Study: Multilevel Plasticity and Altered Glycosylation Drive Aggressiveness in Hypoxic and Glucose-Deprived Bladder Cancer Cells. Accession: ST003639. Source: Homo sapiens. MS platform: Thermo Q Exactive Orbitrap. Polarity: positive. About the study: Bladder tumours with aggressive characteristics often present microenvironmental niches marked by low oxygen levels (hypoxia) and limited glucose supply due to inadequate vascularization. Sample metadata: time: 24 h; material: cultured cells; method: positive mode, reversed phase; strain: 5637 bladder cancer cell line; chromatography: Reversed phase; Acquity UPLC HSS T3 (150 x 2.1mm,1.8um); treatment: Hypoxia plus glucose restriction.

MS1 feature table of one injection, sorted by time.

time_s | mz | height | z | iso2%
60 | 225.110 | 1.1e5 | - | -
60 | 99.013 | 1.0e5 | - | -
61 | 97.992 | 3.6e5 | - | -
61 | 145.990 | 3.2e5 | - | -
61 | 97.515 | 3.2e5 | - | -
61 | 153.993 | 2.8e5 | - | -
61 | 121.029 | 2.7e5 | - | -
61 | 93.013 | 2.6e5 | - | -
61 | 109.522 | 2.5e5 | - | -
61 | 94.046 | 2.4e5 | - | -
61 | 185.115 | 2.4e5 | - | -
61 | 129.052 | 2.1e5 | - | -
61 | 215.125 | 1.8e5 | - | -
61 | 152.995 | 1.7e5 | - | -
61 | 299.914 | 1.3e5 | - | -
61 | 111.040 | 1.0e5 | - | -
61 | 142.035 | 1.0e5 | - | -
61 | 119.988 | 9.1e4 | - | -
61 | 193.088 | 8.2e4 | - | -
61 | 130.043 | 6.7e4 | - | -
61 | 210.944 | 6.4e4 | - | -
63 | 144.024 | 3.7e5 | - | -
63 | 193.065 | 2.7e5 | - | -
63 | 173.985 | 2.1e5 | - | -
63 | 88.510 | 1.8e5 | - | -
63 | 104.964 | 1.6e5 | - | -
63 | 136.035 | 1.3e5 | - | -
63 | 191.104 | 1.3e5 | - | -
63 | 115.964 | 1.1e5 | - | -
63 | 462.146 | 1.1e5 | - | -
63 | 158.013 | 9.0e4 | - | -
63 | 77.021 | 9.0e4 | - | -
63 | 209.115 | 8.3e4 | - | -
63 | 183.063 | 7.6e4 | - | -
64 | 90.009 | 1.8e5 | - | -
64 | 113.969 | 1.4e5 | - | -
64 | 112.979 | 1.0e5 | - | -
64 | 203.976 | 9.6e4 | - | -
64 | 141.964 | 9.0e4 | - | -
64 | 124.025 | 7.2e4 | - | -
65 | 98.976 | 1.4e5 | - | -
65 | 87.005 | 1.2e5 | - | -
65 | 158.998 | 1.1e5 | - | -
65 | 204.045 | 9.4e4 | - | -
65 | 261.888 | 8.6e4 | - | -
65 | 143.069 | 8.0e4 | - | -
66 | 111.985 | 3.0e5 | - | -
66 | 186.009 | 2.6e5 | - | -
66 | 122.020 | 2.6e5 | - | -
66 | 100.025 | 2.5e5 | - | -
66 | 136.073 | 2.1e5 | - | -
68 | 175.942 | 1.2e5 | - | -
68 | 275.008 | 1.1e5 | - | -
68 | 130.977 | 1.1e5 | - | -
68 | 167.982 | 7.9e4 | - | -
68 | 265.023 | 7.5e4 | - | -
69 | 112.956 | 3.0e5 | - | -
69 | 113.970 | 2.8e5 | - | -
69 | 129.951 | 2.4e5 | - | -
69 | 120.031 | 1.2e5 | - | -
69 | 222.960 | 9.2e4 | - | -
69 | 252.980 | 8.1e4 | - | -
69 | 161.039 | 8.1e4 | - | -
69 | 512.476 | 7.7e4 | - | -
69 | 226.954 | 7.4e4 | - | -
70 | 275.889 | 2.2e5 | - | -
70 | 131.970 | 1.7e5 | - | -
70 | 176.972 | 1.7e5 | - | -
70 | 170.981 | 1.6e5 | - | -
70 | 154.978 | 1.2e5 | - | -
70 | 236.034 | 1.0e5 | - | -
70 | 110.105 | 1.0e5 | - | -
70 | 293.855 | 9.4e4 | - | -
70 | 190.987 | 8.8e4 | - | -
70 | 199.975 | 8.8e4 | - | -
70 | 214.003 | 8.8e4 | - | -
70 | 90.092 | 8.5e4 | - | -
70 | 166.943 | 7.7e4 | - | -
72 | 222.019 | 2.3e5 | - | -
72 | 146.982 | 1.8e5 | - | -
72 | 294.863 | 1.6e5 | - | -
72 | 129.127 | 1.6e5 | - | -
72 | 156.966 | 1.5e5 | - | -
72 | 178.946 | 1.4e5 | - | -
72 | 141.964 | 1.3e5 | - | -
72 | 93.070 | 1.1e5 | - | -
72 | 124.019 | 1.1e5 | - | -
72 | 177.091 | 9.5e4 | - | -
72 | 250.013 | 9.3e4 | - | -
72 | 164.079 | 9.3e4 | - | -
72 | 264.029 | 8.4e4 | - | -
72 | 187.917 | 8.1e4 | - | -
72 | 183.138 | 6.5e4 | - | -
73 | 136.016 | 2.6e5 | - | -
73 | 217.038 | 2.6e5 | - | -
73 | 115.112 | 1.2e5 | - | -
73 | 117.935 | 9.4e4 | - | -
73 | 142.004 | 9.3e4 | - | -
73 | 215.024 | 8.8e4 | - | -
73 | 156.975 | 8.1e4 | - | -
73 | 123.946 | 7.7e4 | - | -
73 | 174.141 | 6.7e4 | - | -
73 | 149.045 | 6.4e4 | - | -
74 | 143.107 | 3.4e5 | - | -
74 | 135.945 | 3.1e5 | - | -
74 | 118.943 | 3.1e5 | - | -
74 | 127.076 | 3.1e5 | - | -
74 | 157.122 | 2.9e5 | - | -
74 | 113.060 | 2.9e5 | - | -
74 | 149.961 | 2.8e5 | - | -
74 | 105.935 | 2.1e5 | - | -
74 | 116.986 | 1.9e5 | - | -
74 | 177.127 | 1.9e5 | - | -
74 | 157.974 | 1.6e5 | - | -
74 | 108.959 | 1.4e5 | - | -
74 | 177.164 | 1.4e5 | - | -
74 | 237.908 | 1.4e5 | - | -
74 | 136.953 | 1.2e5 | - | -
74 | 195.102 | 1.2e5 | - | -
74 | 120.981 | 1.1e5 | - | -
74 | 117.091 | 1.1e5 | - | -
74 | 174.985 | 1.1e5 | - | -
74 | 121.008 | 1.0e5 | - | -
74 | 163.977 | 1.0e5 | - | -
74 | 195.174 | 9.7e4 | - | -
74 | 191.000 | 9.1e4 | - | -
74 | 247.206 | 7.2e4 | - | -
76 | 90.948 | 3.2e5 | - | -
76 | 89.940 | 2.8e5 | - | -
76 | 145.122 | 2.6e5 | - | -
76 | 97.008 | 2.4e5 | - | -
76 | 371.101 | 2.1e5 | - | -
76 | 117.946 | 1.9e5 | - | -
76 | 99.045 | 1.7e5 | - | -
76 | 145.966 | 1.6e5 | - | -
76 | 78.998 | 1.5e5 | - | -
76 | 128.960 | 1.4e5 | - | -
76 | 223.064 | 1.4e5 | - | -
76 | 271.263 | 1.4e5 | - | -
76 | 185.154 | 1.3e5 | - | -
76 | 219.031 | 1.2e5 | - | -
76 | 215.164 | 9.8e4 | - | -
76 | 200.972 | 9.6e4 | - | -
76 | 128.945 | 8.8e4 | - | -
76 | 106.943 | 8.1e4 | - | -
76 | 97.102 | 7.4e4 | - | -
76 | 232.014 | 7.4e4 | - | -
77 | 75.081 | 2.4e5 | - | -
77 | 85.065 | 2.3e5 | - | -
77 | 107.050 | 2.1e5 | - | -
77 | 297.082 | 2.0e5 | - | -
77 | 89.060 | 1.8e5 | - | -
77 | 146.997 | 1.7e5 | - | -
77 | 95.086 | 1.5e5 | - | -
77 | 130.976 | 1.4e5 | - | -
77 | 114.098 | 1.3e5 | - | -
77 | 163.051 | 1.3e5 | - | -
77 | 149.034 | 1.2e5 | - | -
77 | 79.026 | 1.2e5 | - | -
77 | 149.133 | 1.1e5 | - | -
77 | 162.055 | 1.0e5 | - | -
77 | 97.029 | 1.0e5 | - | -
77 | 88.024 | 8.2e4 | - | -
77 | 84.086 | 8.1e4 | - | -
77 | 155.143 | 8.1e4 | - | -
77 | 186.956 | 7.0e4 | - | -
77 | 109.076 | 6.7e4 | - | -
78 | 173.523 | 3.6e5 | - | -
78 | 113.035 | 3.2e5 | - | -
78 | 119.049 | 3.2e5 | - | -
78 | 113.971 | 3.1e5 | - | -
78 | 170.013 | 2.8e5 | - | -
78 | 202.987 | 1.5e5 | - | -
78 | 83.086 | 1.1e5 | - | -
78 | 129.055 | 9.9e4 | - | -
78 | 171.102 | 6.9e4 | - | -
81 | 113.957 | 3.6e5 | - | -
81 | 141.949 | 2.3e5 | - | -
81 | 199.169 | 2.2e5 | - | -
81 | 120.016 | 1.5e5 | - | -
81 | 130.959 | 1.4e5 | - | -
81 | 149.013 | 1.4e5 | - | -
81 | 114.085 | 1.3e5 | - | -
81 | 163.028 | 1.3e5 | - | -
81 | 98.507 | 8.9e4 | - | -
82 | 132.093 | 1.9e5 | - | -
82 | 115.964 | 1.4e5 | - | -
82 | 445.120 | 1.3e5 | - | -
83 | 113.959 | 2.2e5 | - | -
83 | 120.032 | 1.3e5 | - | -
83 | 114.099 | 1.2e5 | - | -
83 | 258.886 | 1.0e5 | - | -
83 | 98.517 | 8.3e4 | - | -
83 | 149.953 | 7.8e4 | - | -
83 | 130.927 | 6.0e4 | - | -
84 | 112.007 | 1.3e5 | - | -
84 | 226.954 | 9.1e4 | - | -
84 | 124.076 | 7.2e4 | - | -
84 | 303.884 | 7.1e4 | - | -
86 | 83.050 | 1.4e5 | - | -
86 | 223.919 | 8.9e4 | - | -
86 | 164.126 | 7.9e4 | - | -
86 | 195.925 | 7.8e4 | - | -
87 | 208.944 | 2.2e5 | - | -
87 | 232.027 | 2.0e5 | - | -
87 | 216.054 | 1.4e5 | - | -
87 | 181.159 | 8.0e4 | - | -
87 | 183.138 | 7.4e4 | - | -
87 | 100.084 | 6.1e4 | - | -
87 | 143.143 | 5.8e4 | - | -
88 | 152.057 | 3.6e5 | - | -
88 | 307.044 | 2.4e5 | - | -
88 | 213.980 | 1.3e5 | - | -
88 | 208.955 | 1.0e5 | - | -
88 | 119.988 | 6.7e4 | - | -
90 | 132.081 | 8.7e4 | - | -
91 | 99.014 | 2.6e5 | - | -
91 | 179.118 | 1.8e5 | - | -
91 | 203.059 | 8.9e4 | - | -
91 | 169.990 | 7.4e4 | - | -
91 | 88.024 | 6.8e4 | - | -
92 | 218.139 | 2.4e5 | - | -
92 | 177.102 | 1.0e5 | - | -
92 | 191.024 | 8.7e4 | - | -
92 | 274.901 | 8.4e4 | - | -
93 | 275.900 | 1.2e5 | - | -
93 | 140.115 | 9.0e4 | - | -
93 | 109.076 | 7.0e4 | - | -
95 | 150.055 | 3.0e5 | - | -
95 | 318.886 | 6.3e4 | - | -
96 | 164.107 | 1.1e5 | - | -
96 | 136.084 | 6.5e4 | - | -
97 | 173.079 | 1.9e5 | - | -
97 | 115.958 | 6.7e4 | - | -
97 | 304.892 | 5.8e4 | - | -
99 | 148.018 | 2.1e5 | - | -
99 | 113.960 | 1.4e5 | - | -
99 | 151.097 | 1.3e5 | - | -
99 | 107.071 | 9.8e4 | - | -
99 | 149.117 | 7.3e4 | - | -
100 | 248.901 | 2.4e5 | - | -
100 | 249.185 | 9.4e4 | - | -
100 | 98.516 | 7.4e4 | - | -
100 | 83.039 | 7.3e4 | - | -
101 | 99.014 | 3.5e5 | - | -
101 | 169.998 | 1.8e5 | - | -
101 | 219.898 | 1.5e5 | - | -
101 | 130.977 | 1.3e5 | - | -
101 | 109.022 | 1.3e5 | - | -
101 | 138.091 | 7.0e4 | - | -
101 | 112.095 | 5.9e4 | - | -
102 | 246.936 | 1.0e5 | - | -
102 | 285.894 | 8.8e4 | - | -
104 | 131.049 | 3.5e5 | - | -
104 | 149.060 | 3.3e5 | - | -
104 | 83.518 | 6.5e4 | - | -
104 | 180.027 | 5.9e4 | - | -
105 | 113.997 | 1.6e5 | - | -
105 | 176.032 | 1.2e5 | - | -
105 | 512.476 | 1.1e5 | - | -
105 | 143.126 | 1.0e5 | - | -
105 | 528.499 | 8.1e4 | - | -
105 | 114.097 | 7.9e4 | - | -
105 | 114.124 | 7.3e4 | - | -
105 | 237.116 | 6.6e4 | - | -
106 | 113.970 | 2.8e5 | - | -
106 | 281.165 | 7.8e4 | - | -
106 | 347.817 | 7.7e4 | - | -
106 | 116.002 | 6.6e4 | - | -
106 | 149.072 | 6.3e4 | - | -
106 | 145.990 | 6.0e4 | - | -
108 | 195.123 | 3.5e5 | - | -
108 | 136.012 | 3.2e5 | - | -
108 | 110.522 | 2.9e5 | - | -
108 | 135.980 | 2.4e5 | - | -
108 | 113.932 | 1.6e5 | - | -
108 | 130.977 | 1.3e5 | - | -
108 | 217.105 | 8.3e4 | - | -
108 | 244.947 | 7.9e4 | - | -
108 | 176.959 | 7.0e4 | - | -
109 | 258.065 | 9.6e4 | - | -
109 | 149.030 | 8.0e4 | - | -
110 | 90.009 | 2.3e5 | - | -
110 | 128.144 | 2.3e5 | - | -
110 | 218.984 | 1.1e5 | - | -
110 | 127.047 | 1.0e5 | - | -
110 | 146.981 | 9.2e4 | - | -
110 | 232.928 | 8.9e4 | - | -
110 | 161.039 | 8.3e4 | - | -
110 | 74.069 | 7.4e4 | - | -
113 | 121.029 | 2.7e5 | - | -
113 | 81.018 | 2.2e5 | - | -
113 | 113.960 | 1.7e5 | - | -
113 | 158.012 | 9.2e4 | - | -
113 | 120.031 | 9.0e4 | - | -
113 | 101.080 | 7.6e4 | - | -
114 | 115.964 | 1.7e5 | - | -
114 | 98.516 | 9.7e4 | - | -
114 | 204.045 | 8.8e4 | - | -
114 | 110.024 | 8.7e4 | - | -
114 | 135.102 | 8.5e4 | - | -
114 | 182.992 | 8.1e4 | - | -
114 | 134.097 | 7.7e4 | - | -
115 | 710.363 | 2.7e5 | - | -
115 | 828.086 | 2.1e5 | - | -
115 | 239.149 | 1.9e5 | - | -
115 | 222.961 | 6.6e4 | - | -
115 | 156.011 | 6.3e4 | - | -
115 | 98.539 | 5.7e4 | - | -
117 | 136.004 | 1.0e5 | - | -
117 | 154.997 | 7.2e4 | - | -
117 | 115.968 | 6.7e4 | - | -
118 | 146.118 | 3.3e5 | - | -
118 | 827.921 | 1.7e5 | 3 | -
118 | 130.978 | 1.5e5 | - | -
119 | 148.112 | 1.5e5 | - | -
119 | 155.041 | 1.1e5 | - | -
120 | 618.073 | 2.9e5 | - | -
120 | 706.082 | 2.6e5 | - | -
120 | 706.225 | 2.5e5 | - | -
120 | 149.096 | 2.4e5 | - | -
120 | 617.822 | 2.1e5 | - | -
120 | 109.065 | 2.0e5 | - | -
120 | 705.938 | 1.8e5 | - | -
120 | 129.110 | 1.3e5 | - | -
120 | 706.368 | 1.1e5 | - | -
120 | 130.043 | 7.8e4 | - | -
122 | 113.957 | 3.2e5 | - | -
122 | 136.026 | 2.5e5 | - | -
122 | 300.202 | 1.2e5 | - | -
122 | 185.118 | 1.2e5 | - | -
122 | 141.949 | 1.1e5 | - | -
122 | 131.086 | 1.0e5 | - | -
123 | 140.002 | 3.1e5 | - | -
123 | 90.009 | 2.8e5 | - | -
123 | 260.924 | 2.7e5 | - | -
123 | 617.947 | 2.5e5 | - | -
123 | 105.070 | 1.7e5 | - | -
123 | 214.040 | 1.5e5 | - | -
123 | 160.987 | 1.0e5 | - | -
123 | 122.068 | 9.6e4 | - | -
123 | 108.001 | 9.0e4 | - | -
124 | 90.008 | 1.0e5 | - | -
124 | 242.035 | 7.7e4 | - | -
124 | 232.928 | 7.7e4 | - | -
124 | 156.011 | 7.4e4 | - | -
125 | 109.023 | 3.0e5 | - | -
125 | 206.118 | 1.2e5 | - | -
125 | 157.083 | 9.2e4 | - | -
125 | 244.947 | 7.9e4 | - | -
125 | 171.102 | 7.2e4 | - | -
125 | 109.077 | 7.1e4 | - | -
125 | 75.081 | 6.4e4 | - | -
127 | 180.102 | 2.9e5 | - | -
127 | 344.228 | 2.2e5 | - | -
127 | 98.518 | 1.1e5 | - | -
127 | 168.110 | 9.7e4 | - | -
127 | 241.084 | 7.3e4 | - | -
128 | 134.097 | 6.9e4 | - | -
128 | 114.059 | 6.3e4 | - | -
129 | 246.170 | 1.3e5 | - | -
130 | 123.081 | 3.4e5 | - | -
130 | 138.091 | 1.1e5 | - | -
132 | 169.990 | 8.0e4 | - | -
132 | 105.034 | 7.0e4 | - | -
133 | 388.254 | 2.6e5 | - | -
133 | 150.128 | 2.1e5 | - | -
133 | 137.096 | 1.8e5 | - | -
134 | 122.060 | 2.0e5 | - | -
134 | 223.154 | 1.4e5 | - | -
135 | 218.139 | 2.0e5 | - | -
135 | 114.099 | 1.4e5 | - | -
135 | 144.175 | 1.3e5 | - | -
137 | 121.029 | 2.5e5 | - | -
137 | 135.979 | 2.4e5 | - | -
137 | 223.094 | 2.3e5 | - | -
137 | 139.075 | 1.3e5 | - | -
137 | 122.105 | 1.2e5 | - | -
137 | 156.138 | 1.1e5 | - | -
137 | 120.031 | 1.1e5 | - | -
137 | 99.513 | 8.7e4 | - | -
137 | 318.886 | 7.5e4 | - | -
137 | 93.070 | 7.2e4 | - | -
137 | 174.141 | 6.7e4 | - | -
137 | 109.990 | 6.5e4 | - | -
137 | 98.486 | 6.4e4 | - | -
137 | 127.982 | 6.1e4 | - | -
138 | 107.073 | 1.0e5 | - | -
138 | 150.951 | 1.0e5 | - | -
138 | 83.039 | 8.9e4 | - | -
138 | 201.112 | 8.4e4 | - | -
138 | 102.041 | 7.7e4 | - | -
138 | 162.128 | 7.1e4 | - | -
139 | 239.068 | 1.6e5 | - | -
139 | 102.008 | 9.4e4 | - | -
139 | 143.045 | 8.4e4 | - | -
139 | 243.922 | 7.0e4 | - | -
139 | 136.084 | 6.9e4 | - | -
139 | 149.029 | 6.9e4 | - | -
140 | 83.086 | 8.9e4 | - | -
